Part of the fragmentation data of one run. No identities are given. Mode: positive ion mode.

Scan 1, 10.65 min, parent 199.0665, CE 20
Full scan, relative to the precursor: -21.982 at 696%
abundant (over 30%) | 85.029

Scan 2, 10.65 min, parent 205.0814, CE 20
abundant (over 30%) | 85.029

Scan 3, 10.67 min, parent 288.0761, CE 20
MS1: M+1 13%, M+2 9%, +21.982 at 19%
abundant (over 30%) | 126.021,106.050,84.045,168.031,72.081
less abundant (5 to 30%) | 85.029,138.020,270.065,252.053,97.029,108.012,115.050,175.117,102.055

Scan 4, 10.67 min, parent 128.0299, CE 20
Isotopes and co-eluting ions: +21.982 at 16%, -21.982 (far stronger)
abundant (over 30%) | 84.045

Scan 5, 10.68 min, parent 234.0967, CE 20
abundant (over 30%) | 128.031

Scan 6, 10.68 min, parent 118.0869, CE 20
abundant (over 30%) | 118.086,74.060

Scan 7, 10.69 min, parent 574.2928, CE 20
abundant (over 30%) | 574.296
less abundant (5 to 30%) | 288.078

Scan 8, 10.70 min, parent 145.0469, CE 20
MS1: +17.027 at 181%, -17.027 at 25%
abundant (over 30%) | 84.045
less abundant (5 to 30%) | 130.049,102.055

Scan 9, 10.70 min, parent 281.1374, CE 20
abundant (over 30%) | 262.128,216.122,72.081
less abundant (5 to 30%) | 244.118,118.085,130.085,84.081,198.111,263.133,161.066,106.051,114.091,97.028,127.038

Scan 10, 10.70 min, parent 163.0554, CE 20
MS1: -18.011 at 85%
abundant (over 30%) | 98.059,85.029

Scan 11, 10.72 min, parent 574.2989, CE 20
abundant (over 30%) | 574.296
less abundant (5 to 30%) | 288.077

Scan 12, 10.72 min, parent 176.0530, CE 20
abundant (over 30%) | 70.065,159.074,113.071
less abundant (5 to 30%) | 88.040,74.024,118.086,114.055,116.069,134.044
low abundance (up to 5%) | 70.029

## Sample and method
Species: Homo sapiens
MS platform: Bruker Impact II QqTOF
Preparation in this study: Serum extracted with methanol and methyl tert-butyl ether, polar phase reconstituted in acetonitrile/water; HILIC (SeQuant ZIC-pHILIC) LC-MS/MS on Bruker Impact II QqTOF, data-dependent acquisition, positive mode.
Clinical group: compensated NAFLD-related cirrhosis
Material: serum
Method: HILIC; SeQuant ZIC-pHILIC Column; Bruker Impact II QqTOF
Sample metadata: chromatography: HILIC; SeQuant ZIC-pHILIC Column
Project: Cirrhosis-related metabolomics study
Repository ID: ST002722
